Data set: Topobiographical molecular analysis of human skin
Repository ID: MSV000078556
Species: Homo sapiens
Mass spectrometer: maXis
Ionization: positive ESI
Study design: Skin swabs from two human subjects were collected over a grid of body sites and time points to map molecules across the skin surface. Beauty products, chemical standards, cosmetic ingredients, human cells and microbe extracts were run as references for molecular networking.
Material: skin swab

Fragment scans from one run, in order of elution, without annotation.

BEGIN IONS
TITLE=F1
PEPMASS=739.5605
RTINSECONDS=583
738.007 3
737.632 4
737.568 60
737.497 4
737.069 100
736.996 16
736.567 86
736.497 15
736.075 4
735.995 18
735.750 3
735.494 9
729.557 4
728.045 6
714.044 4
371.235 3
309.275 3
233.174 3
175.135 3
173.152 11
117.091 5
115.111 6
END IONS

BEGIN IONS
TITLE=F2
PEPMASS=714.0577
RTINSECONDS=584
415.324 8
386.306 13
385.798 14
357.282 11
356.782 24
330.239 16
327.759 14
301.217 10
298.740 37
289.235 28
270.219 9
269.718 38
243.170 9
241.202 11
233.175 46
231.195 41
175.131 19
174.157 15
173.153 100
117.091 28
116.115 9
115.111 49
END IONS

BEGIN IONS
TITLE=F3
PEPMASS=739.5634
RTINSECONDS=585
737.569 55
737.499 4
737.071 100
736.994 12
736.683 3
736.567 87
736.493 13
735.998 22
735.885 4
735.490 15
729.052 4
728.060 4
447.285 3
255.230 3
233.175 6
231.191 3
175.132 4
174.157 4
173.154 9
117.092 3
115.112 5
115.075 2
END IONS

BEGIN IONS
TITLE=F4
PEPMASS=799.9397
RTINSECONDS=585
798.375 16
798.262 100
797.931 67
797.768 15
797.655 23
797.097 19
796.536 16
792.940 16
776.666 16
621.414 23
563.371 25
447.293 22
350.252 14
291.216 18
176.136 19
175.132 33
173.117 18
157.122 19
137.105 19
117.091 22
115.075 25
108.087 36
END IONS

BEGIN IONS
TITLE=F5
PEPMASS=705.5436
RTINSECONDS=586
703.841 28
703.588 31
703.188 51
702.852 49
702.518 80
702.182 42
701.877 20
465.339 18
407.295 36
349.257 18
347.279 25
291.217 30
289.238 38
249.209 29
233.170 55
232.197 24
231.194 67
175.133 31
174.155 21
173.153 100
117.091 57
115.111 42
END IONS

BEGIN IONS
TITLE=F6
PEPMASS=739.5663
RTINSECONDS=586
737.995 5
737.570 47
737.499 6
737.218 3
737.068 100
737.000 11
736.568 84
736.496 15
736.357 3
735.994 18
735.497 9
729.049 3
728.555 3
714.560 3
714.040 3
233.176 3
232.198 3
231.201 2
174.156 3
173.154 7
117.090 3
115.111 9
END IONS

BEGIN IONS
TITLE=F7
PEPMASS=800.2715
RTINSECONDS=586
798.601 86
798.262 81
798.093 18
797.931 100
797.640 20
797.562 18
795.548 16
737.497 16
723.054 24
680.470 14
679.460 17
621.411 15
563.377 32
545.358 15
505.330 17
409.257 17
233.171 52
195.150 20
175.130 15
157.124 16
117.090 71
108.083 19
END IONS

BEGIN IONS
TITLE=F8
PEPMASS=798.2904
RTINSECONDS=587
795.540 27
794.239 54
793.903 21
792.589 32
739.520 22
737.499 26
680.472 20
621.417 34
506.336 36
505.334 24
447.295 21
389.255 23
380.244 21
349.252 22
291.213 20
233.173 60
231.196 21
175.132 27
157.102 23
117.091 100
115.074 25
108.087 39
END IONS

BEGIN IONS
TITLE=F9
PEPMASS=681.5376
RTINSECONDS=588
678.836 26
677.829 39
677.495 78
677.164 35
676.511 27
676.177 100
675.842 86
675.514 59
446.326 19
322.910 21
298.741 27
291.212 18
270.216 20
269.721 59
233.173 45
231.198 20
175.132 33
174.156 19
173.153 81
117.092 53
115.111 74
115.076 18
END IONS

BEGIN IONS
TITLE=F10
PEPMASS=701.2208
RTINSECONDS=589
699.520 23
697.176 61
696.855 22
696.511 46
695.520 34
695.190 73
694.855 92
621.413 27
561.385 21
439.315 22
414.817 23
347.274 22
307.263 24
289.236 33
269.717 29
233.173 38
231.194 35
176.139 27
175.130 27
173.154 67
117.090 100
115.111 42
END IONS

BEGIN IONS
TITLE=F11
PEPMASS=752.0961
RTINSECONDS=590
750.577 56
749.574 23
749.059 28
748.557 25
743.558 30
743.056 31
598.951 23
530.898 22
502.902 22
406.125 22
386.312 23
366.294 22
311.297 26
233.174 39
231.193 48
214.156 30
175.132 29
174.161 24
173.152 100
117.089 46
115.112 47
115.076 36
END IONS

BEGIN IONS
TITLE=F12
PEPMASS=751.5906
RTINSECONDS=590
750.061 81
749.658 44
749.574 94
749.055 73
748.664 47
748.425 42
745.551 41
743.576 50
743.057 56
728.420 41
705.505 42
579.351 52
415.332 44
398.981 41
298.744 47
233.174 67
231.200 100
175.132 53
173.153 64
117.092 59
115.112 55
115.073 62
END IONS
